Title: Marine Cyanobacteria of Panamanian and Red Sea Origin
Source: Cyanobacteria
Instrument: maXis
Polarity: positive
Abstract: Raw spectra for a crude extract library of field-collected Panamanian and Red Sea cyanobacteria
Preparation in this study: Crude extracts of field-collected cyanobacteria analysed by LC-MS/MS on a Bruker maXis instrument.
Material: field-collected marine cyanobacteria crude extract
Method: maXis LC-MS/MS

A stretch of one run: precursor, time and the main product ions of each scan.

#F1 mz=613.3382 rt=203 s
137.9768 (8), 156.1387 (7), 197.0509 (9), 227.9773 (8), 401.0774 (8), 610.3574 (5), 613.3405 (100)

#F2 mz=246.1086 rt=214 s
100.0786 (7), 113.1370 (8), 115.0361 (8), 116.0537 (12), 131.0594 (8), 148.9252 (8), 163.0300 (17), 175.0326 (6), 226.1885 (7), 228.1307 (9), 231.1360 (6), 244.2144 (5), 246.1095 (100)

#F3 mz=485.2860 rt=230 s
147.1030 (38), 158.0780 (66), 209.1329 (44), 269.1355 (29), 292.1606 (40), 293.1339 (29), 295.1196 (32), 305.1854 (26), 337.2448 (65), 338.2708 (30), 398.2226 (40), 412.2917 (79), 413.2763 (69), 423.2436 (31), 430.2871 (71), 448.3025 (59), 450.2381 (37), 466.3249 (26), 467.3148 (52), 468.3205 (38), 471.2985 (32), 485.2900 (100)

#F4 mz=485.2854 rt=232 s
149.1312 (38), 187.1446 (40), 195.0707 (38), 209.1082 (27), 227.1526 (45), 233.0984 (40), 246.0508 (41), 293.1947 (38), 315.0999 (27), 319.2412 (42), 337.2532 (55), 338.2543 (39), 412.2835 (90), 413.2665 (80), 430.2895 (42), 448.2985 (57), 449.3047 (46), 466.3186 (100), 467.2459 (43), 467.3267 (45), 470.2871 (54), 483.2416 (40)

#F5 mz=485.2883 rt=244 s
125.0576 (11), 147.1153 (11), 158.0839 (18), 159.1160 (10), 209.1309 (16), 213.1677 (10), 225.1640 (12), 227.1487 (16), 227.1793 (14), 309.2457 (10), 319.2418 (23), 337.2556 (41), 338.2581 (11), 412.2843 (100), 413.2686 (36), 414.2725 (12), 430.2969 (41), 448.3063 (12), 466.3096 (29), 467.3192 (15), 470.2924 (13), 485.2858 (29)

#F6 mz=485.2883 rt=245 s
123.0794 (11), 163.1136 (15), 199.1503 (13), 209.1302 (13), 227.1811 (13), 256.1735 (11), 312.1433 (11), 319.2384 (43), 320.2398 (14), 337.2508 (39), 338.2563 (14), 364.1883 (11), 412.2826 (51), 413.2696 (31), 430.2981 (46), 431.2985 (29), 448.3072 (29), 466.3176 (100), 467.3166 (24), 470.2856 (17), 483.2578 (15), 485.2950 (38)

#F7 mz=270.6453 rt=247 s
109.0963 (26), 177.0441 (35), 186.0012 (32), 222.1387 (38), 227.1809 (23), 229.2175 (25), 232.1049 (23), 234.0562 (32), 236.1542 (32), 237.1547 (34), 238.1327 (31), 244.1364 (76), 252.7314 (43), 253.1391 (100), 255.1623 (39), 255.7917 (33), 262.1390 (84)

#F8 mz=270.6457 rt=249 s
107.0903 (21), 119.0844 (20), 179.9801 (20), 191.0702 (19), 195.0903 (22), 201.1534 (15), 213.1262 (30), 227.1822 (25), 243.0482 (15), 244.1313 (34), 251.2078 (16), 253.1367 (100), 259.8986 (23), 262.0877 (20), 262.1442 (43), 268.1855 (15), 269.1389 (42)

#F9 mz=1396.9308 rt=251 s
337.2487 (7), 412.1899 (3), 412.2823 (50), 412.3526 (3), 413.2889 (12), 414.2903 (3), 430.2946 (63), 431.2975 (20), 432.3040 (4), 448.2006 (3), 448.3054 (70), 449.3077 (15), 450.3141 (4), 466.3160 (100), 467.3188 (37), 468.3193 (11), 469.3164 (2), 931.6253 (66), 932.6307 (46), 933.6352 (13), 934.6379 (3), 1396.9354 (9)

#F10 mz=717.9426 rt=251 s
227.1760 (8), 320.2464 (8), 337.2510 (28), 338.2546 (12), 412.2846 (92), 413.2838 (32), 414.2834 (7), 430.2929 (49), 431.2958 (11), 448.3026 (19), 466.3168 (61), 467.3208 (25), 485.8008 (7), 486.2902 (9), 488.3052 (14), 504.2630 (100), 505.2688 (34), 505.3468 (7), 506.2649 (7), 508.2598 (9), 522.2736 (14), 717.9431 (40)

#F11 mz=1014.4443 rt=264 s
134.0951 (22), 135.1011 (9), 179.0831 (7), 187.1236 (9), 188.1288 (23), 215.1156 (24), 216.1213 (23), 243.1126 (50), 244.1145 (12), 293.1845 (17), 298.1521 (8), 326.1540 (12), 382.1943 (10), 404.1967 (94), 405.1976 (38), 488.2265 (7), 535.2863 (7), 674.3696 (11), 916.4799 (100), 917.4848 (64), 918.4825 (14), 1010.4741 (14)

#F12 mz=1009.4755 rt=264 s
134.0964 (26), 181.1313 (16), 188.1326 (23), 209.1283 (46), 215.1160 (31), 242.0146 (21), 243.1129 (60), 244.0158 (16), 293.1870 (21), 299.1526 (14), 382.1939 (14), 389.0838 (15), 404.1960 (79), 405.1974 (33), 480.1335 (25), 916.4786 (100), 917.4873 (27), 989.4739 (18), 991.4724 (18), 992.4860 (18), 1007.4838 (37), 1009.4838 (48)

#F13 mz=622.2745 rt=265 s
113.0713 (18), 116.0730 (15), 140.1084 (64), 141.1120 (16), 168.1020 (51), 186.1120 (16), 224.1017 (20), 228.0014 (26), 229.9993 (24), 334.1757 (83), 352.1849 (27), 367.0219 (16), 436.2415 (25), 437.2480 (14), 475.2562 (14), 486.7792 (16), 614.2681 (80), 614.7668 (67), 615.2690 (100), 615.7689 (64), 616.2727 (18), 622.2726 (23)

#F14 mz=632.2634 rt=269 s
113.0740 (12), 140.1058 (62), 168.1035 (45), 181.1018 (13), 228.0024 (26), 229.9991 (21), 251.1391 (16), 324.1899 (12), 334.1782 (23), 352.1846 (19), 387.0880 (11), 387.2278 (16), 389.0921 (12), 436.2443 (14), 465.2594 (22), 493.7861 (19), 494.2901 (18), 621.2753 (49), 621.7741 (36), 622.2759 (100), 622.7789 (52), 623.2731 (44)

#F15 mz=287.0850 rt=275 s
100.0763 (4), 135.1206 (5), 159.0743 (3), 187.0116 (5), 228.2146 (6), 245.0706 (4), 285.2516 (7), 287.0858 (100)

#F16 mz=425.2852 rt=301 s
116.0494 (53), 137.1315 (41), 150.0400 (53), 178.0616 (42), 217.1089 (29), 407.1035 (29), 423.1830 (32), 425.2906 (100)

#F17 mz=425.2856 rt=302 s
107.0861 (31), 116.0522 (46), 165.0242 (36), 215.0916 (29), 314.2022 (49), 363.3565 (26), 384.0358 (34), 423.1951 (24), 425.2914 (100)

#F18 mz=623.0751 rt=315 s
100.0754 (15), 116.0528 (27), 117.0611 (6), 154.0150 (7), 210.9491 (6), 229.9731 (12), 231.9735 (11), 270.0180 (5), 283.0370 (12), 303.0603 (6), 304.0724 (7), 343.0014 (100), 344.0051 (17), 344.9975 (24), 346.0006 (17), 358.9807 (4), 359.9876 (9), 360.9705 (9), 536.8373 (7), 621.2624 (6)

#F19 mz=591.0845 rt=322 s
116.0520 (27), 117.0537 (10), 118.0468 (5), 148.0245 (3), 228.9272 (4), 228.9654 (4), 238.9556 (3), 240.9624 (3), 297.9659 (5), 299.9656 (7), 312.9064 (4), 318.2359 (4), 327.0078 (100), 327.0617 (7), 328.0091 (28), 329.0057 (35), 330.0061 (16), 331.0047 (4), 344.2545 (4), 365.0163 (4), 565.7024 (4), 589.2723 (3)

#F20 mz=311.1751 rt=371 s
116.0558 (6), 156.1422 (6), 172.1147 (6), 223.9025 (7), 311.1752 (100)

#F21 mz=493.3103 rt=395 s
142.0585 (5), 155.0725 (6), 171.0591 (7), 173.0909 (8), 225.1453 (8), 241.0695 (8), 288.9706 (8), 381.1878 (6), 419.1880 (7), 440.1294 (8), 479.1783 (9), 490.8086 (7), 493.3132 (100)

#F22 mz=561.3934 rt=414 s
133.0893 (8), 316.1019 (8), 321.2448 (6), 559.3819 (18), 561.3982 (100)

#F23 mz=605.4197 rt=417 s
301.1405 (5), 327.1621 (6), 400.2695 (6), 532.3083 (6), 549.5333 (7), 585.1620 (6), 605.4208 (100)

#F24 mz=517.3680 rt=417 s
147.0863 (6), 165.0910 (5), 343.1670 (6), 366.0392 (6), 368.3214 (5), 374.1273 (6), 463.9595 (6), 497.2699 (6), 515.3576 (7), 517.3704 (100)

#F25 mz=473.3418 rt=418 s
165.0959 (8), 271.1579 (8), 277.2110 (5), 281.0138 (8), 317.2116 (8), 382.2394 (6), 402.2694 (8), 473.3423 (100)

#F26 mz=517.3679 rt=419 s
144.0987 (6), 349.1786 (10), 355.0429 (6), 507.4994 (4), 517.3694 (100)

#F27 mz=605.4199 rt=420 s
460.2530 (5), 601.4760 (4), 603.3099 (4), 605.4240 (100)

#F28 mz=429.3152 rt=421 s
197.0846 (7), 259.0851 (7), 261.1276 (16), 294.2368 (7), 316.2232 (5), 331.2266 (6), 344.3327 (5), 344.9452 (7), 427.1858 (6), 429.3170 (100)

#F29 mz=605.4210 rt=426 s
133.0802 (7), 235.1071 (6), 335.1241 (3), 356.2346 (4), 365.1322 (3), 504.3825 (5), 551.8439 (5), 601.4585 (5), 602.4658 (3), 605.4261 (100)

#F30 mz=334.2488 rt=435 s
93.0673 (8), 95.0893 (8), 109.1025 (11), 133.0968 (15), 136.1282 (7), 143.1215 (6), 147.1177 (7), 163.1595 (6), 165.1321 (6), 165.1623 (9), 179.1799 (7), 219.2079 (9), 245.2250 (42), 263.2359 (43), 264.2377 (12), 280.2625 (100), 281.2632 (20), 293.1306 (7), 295.1909 (6), 316.2419 (18), 319.2533 (7), 332.2455 (6)

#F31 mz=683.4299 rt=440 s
117.0694 (8), 301.1458 (8), 365.1343 (8), 390.1972 (6), 463.2917 (8), 557.1686 (8), 649.8072 (8), 681.4435 (6), 683.4348 (100)

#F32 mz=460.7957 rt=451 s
155.1004 (73), 174.0848 (76), 219.0866 (54), 233.0671 (60), 291.2349 (80), 301.1364 (63), 307.1684 (51), 315.1838 (73), 316.1725 (75), 318.1120 (66), 329.2336 (76), 337.1655 (48), 349.7263 (76), 389.7172 (75), 441.3167 (100), 442.3313 (80), 443.3297 (79), 452.2834 (54), 458.2437 (49), 458.3453 (75)

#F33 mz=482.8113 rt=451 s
165.0875 (55), 177.1106 (43), 242.0246 (48), 251.0820 (38), 272.1792 (49), 291.2298 (83), 308.2887 (38), 311.1988 (48), 317.2495 (32), 349.0868 (54), 359.2082 (72), 360.2156 (67), 411.2237 (33), 412.2386 (48), 431.2541 (52), 449.2386 (68), 474.2957 (100), 474.7995 (41), 480.2717 (61), 481.2480 (47), 481.2889 (58)

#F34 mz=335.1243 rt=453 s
109.1039 (8), 279.2227 (9), 303.1885 (9), 306.1635 (9), 316.8802 (10), 331.2053 (5), 333.2803 (12), 335.1246 (100)

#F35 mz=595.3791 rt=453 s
127.1479 (2), 154.9331 (2), 200.1028 (2), 243.1150 (1), 243.1376 (2), 259.1198 (2), 301.1412 (2), 331.1706 (1), 335.1328 (1), 423.2418 (2), 509.2723 (4), 510.2768 (1), 515.1487 (2), 592.4309 (2), 593.4308 (3), 595.3801 (100)

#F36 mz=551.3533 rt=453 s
127.0415 (4), 156.0700 (2), 171.0607 (2), 186.0831 (4), 200.1032 (2), 245.1339 (3), 257.9878 (3), 259.1135 (3), 271.1040 (1), 287.1477 (3), 308.2446 (2), 363.6797 (2), 425.2045 (3), 425.2386 (2), 465.2499 (4), 479.1852 (2), 526.0262 (2), 548.3943 (5), 549.0852 (2), 549.1644 (2), 549.3882 (1), 551.3547 (100)

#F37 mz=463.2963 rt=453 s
98.0339 (2), 109.1013 (2), 111.0408 (2), 121.0652 (4), 133.0855 (2), 144.0770 (4), 156.0734 (6), 186.0858 (4), 199.0939 (2), 227.1959 (2), 259.1135 (4), 272.1528 (2), 287.1477 (2), 307.1701 (4), 338.1667 (2), 377.1924 (2), 378.2061 (2), 389.2148 (2), 460.2681 (5), 461.2788 (2), 463.2979 (100)

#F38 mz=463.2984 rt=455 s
104.8741 (3), 127.0337 (3), 156.0729 (6), 165.1017 (3), 170.0931 (2), 186.0903 (3), 215.0891 (2), 217.1192 (2), 228.2043 (2), 236.1817 (3), 244.1313 (2), 305.7290 (3), 328.1809 (3), 337.1657 (2), 338.1608 (3), 377.1991 (6), 417.2328 (3), 460.2659 (2), 460.7645 (6), 461.2887 (2), 463.3018 (100)

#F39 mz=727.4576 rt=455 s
156.9325 (3), 287.1493 (3), 313.2689 (3), 345.6989 (3), 438.2499 (3), 608.2849 (3), 723.4722 (3), 723.5121 (4), 724.4797 (2), 727.4586 (100)

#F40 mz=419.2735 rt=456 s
112.0460 (2), 142.0580 (3), 155.0668 (5), 171.0676 (2), 177.1078 (4), 188.1039 (2), 196.0835 (2), 228.1373 (2), 230.1090 (2), 254.0789 (2), 257.0945 (2), 271.1534 (2), 293.1372 (4), 296.2100 (2), 333.1626 (5), 340.0352 (2), 361.2001 (2), 416.1801 (2), 416.2441 (4), 416.7504 (2), 417.7363 (2), 419.2756 (100)

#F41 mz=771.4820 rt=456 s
110.0674 (3), 184.0751 (3), 247.2069 (3), 375.2560 (4), 767.5339 (4), 768.5419 (3), 771.4868 (100)

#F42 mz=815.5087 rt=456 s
164.0090 (3), 291.2342 (3), 301.1369 (3), 375.2485 (2), 417.2369 (4), 514.2386 (3), 795.5256 (4), 811.5629 (4), 812.5629 (7), 815.5139 (100)

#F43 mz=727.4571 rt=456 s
375.2484 (5), 438.3708 (2), 716.6902 (2), 723.4902 (3), 725.4321 (3), 727.4589 (100)

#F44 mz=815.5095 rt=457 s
563.1367 (2), 693.8446 (2), 811.5512 (3), 815.5121 (100)

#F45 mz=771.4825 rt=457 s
294.0027 (2), 301.1363 (2), 335.1457 (2), 375.2444 (3), 376.2531 (2), 768.5554 (3), 769.5482 (2), 769.8647 (2), 771.4822 (100)

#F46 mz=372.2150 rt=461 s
127.0336 (21), 133.0823 (23), 144.0770 (23), 165.0914 (26), 174.9333 (19), 227.1260 (100), 228.1371 (29), 249.1073 (19), 289.1355 (14), 353.2673 (17)

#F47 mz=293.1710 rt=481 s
165.0870 (6), 181.0494 (5), 193.0871 (8), 251.1184 (8), 291.2345 (10), 293.1722 (100)

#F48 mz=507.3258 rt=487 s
92.0551 (5), 155.0702 (6), 171.0691 (4), 199.1084 (5), 212.1515 (5), 230.1175 (6), 280.1211 (5), 283.1582 (3), 299.1232 (6), 343.2097 (3), 368.1847 (5), 371.0715 (5), 443.2019 (5), 447.8153 (5), 450.1162 (5), 467.3458 (5), 472.2654 (4), 504.3050 (3), 507.3282 (100)

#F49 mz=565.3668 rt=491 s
156.0736 (5), 166.0863 (6), 186.1071 (6), 267.1822 (5), 382.2143 (6), 438.2222 (5), 488.5230 (6), 545.3825 (9), 561.8304 (7), 562.3209 (6), 562.3566 (8), 562.4015 (5), 563.2220 (4), 563.3542 (4), 563.7742 (7), 563.8420 (6), 565.3706 (100)

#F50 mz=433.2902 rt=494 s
114.0867 (6), 181.0841 (8), 211.0579 (7), 293.1334 (10), 298.2570 (6), 331.2291 (5), 342.8024 (7), 427.2494 (7), 430.3934 (4), 431.3060 (5), 433.2936 (100)

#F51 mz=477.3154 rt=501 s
101.0820 (4), 135.0427 (4), 139.1090 (4), 142.1404 (4), 156.0728 (5), 167.0680 (6), 199.1448 (4), 221.1199 (5), 258.1158 (4), 315.1967 (11), 316.1994 (6), 322.7094 (4), 337.1641 (5), 347.2211 (19), 348.2195 (11), 387.1799 (4), 418.3018 (4), 457.2454 (5), 459.2762 (6), 474.4069 (6), 475.4149 (5), 477.3188 (100)

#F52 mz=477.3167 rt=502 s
92.0588 (4), 111.0407 (6), 125.1006 (6), 147.1168 (5), 153.0533 (6), 161.1316 (5), 183.1316 (4), 187.1230 (4), 193.1212 (4), 215.0859 (5), 265.1457 (5), 265.1768 (3), 315.1890 (5), 316.1994 (7), 337.1580 (10), 347.2195 (23), 348.2266 (11), 377.1945 (5), 436.9764 (4), 474.4130 (4), 475.3055 (5), 477.3179 (100)

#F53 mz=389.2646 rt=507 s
100.0767 (6), 123.0485 (5), 135.8800 (5), 149.0194 (7), 194.1194 (6), 271.2613 (5), 283.1505 (4), 290.2105 (4), 308.1960 (5), 311.1713 (3), 331.1433 (3), 348.2962 (4), 363.6648 (6), 374.2136 (3), 387.2589 (5), 389.2666 (100)

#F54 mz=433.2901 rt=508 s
180.0659 (9), 261.1893 (7), 270.9405 (8), 282.2845 (6), 306.2669 (5), 311.2964 (8), 333.1647 (8), 392.7767 (7), 431.2571 (30), 433.2925 (100)

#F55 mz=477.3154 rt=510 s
105.0707 (5), 119.0842 (5), 145.0984 (8), 147.1175 (19), 148.1219 (5), 153.0512 (5), 155.0696 (5), 159.1170 (7), 161.1295 (5), 169.0892 (5), 189.0921 (10), 193.1202 (7), 208.1143 (5), 227.1770 (5), 283.1696 (8), 315.1928 (20), 316.2024 (6), 337.1660 (6), 347.2213 (100), 348.2256 (38), 349.2293 (7), 477.3165 (46)

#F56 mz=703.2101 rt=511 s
116.0520 (14), 117.0541 (2), 140.1422 (4), 141.1501 (2), 153.0526 (2), 172.1156 (33), 173.1181 (9), 234.0347 (5), 295.0224 (2), 325.9955 (2), 348.2833 (2), 356.0193 (2), 359.1289 (4), 381.2798 (3), 382.7609 (2), 383.0700 (100), 384.0715 (23), 385.0678 (42), 386.0695 (8), 387.0643 (5)

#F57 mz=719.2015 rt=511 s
116.0509 (18), 140.1388 (4), 172.1158 (31), 173.1176 (7), 230.9712 (4), 285.0264 (8), 355.2817 (3), 359.1195 (6), 381.2684 (6), 383.0701 (100), 384.0700 (18), 385.0666 (54), 386.0681 (19), 387.0611 (10), 388.0671 (3), 399.0626 (6), 442.1736 (5), 701.4628 (4), 715.4276 (6), 716.4571 (4), 717.4100 (3)

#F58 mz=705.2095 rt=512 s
116.0528 (18), 118.0457 (2), 140.1405 (5), 172.1145 (35), 173.1192 (6), 174.1091 (4), 234.0348 (3), 266.7434 (3), 287.0236 (6), 326.0054 (3), 327.0057 (3), 327.9922 (5), 354.0269 (3), 383.0721 (100), 384.0725 (27), 385.0684 (75), 386.0701 (15), 386.2543 (3), 387.0637 (16), 388.0664 (6), 562.7023 (2), 703.1900 (3)

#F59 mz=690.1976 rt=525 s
542.1567 (14), 550.1158 (20), 551.1237 (15), 552.1214 (18), 560.1648 (18), 567.1476 (17), 579.1433 (16), 587.1448 (15), 594.1483 (13), 595.1454 (69), 596.1489 (59), 597.1464 (55), 598.1489 (24), 624.1326 (12), 668.1926 (27), 669.1840 (100), 670.1846 (41), 671.1839 (51), 672.1859 (44), 687.1889 (33), 688.2020 (40), 690.1953 (18)

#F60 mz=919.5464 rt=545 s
165.1599 (45), 179.1838 (48), 197.0791 (45), 324.2158 (56), 516.2887 (47), 634.9579 (48), 677.9833 (65), 789.9831 (65), 791.0032 (35), 807.4234 (60), 919.5567 (100)
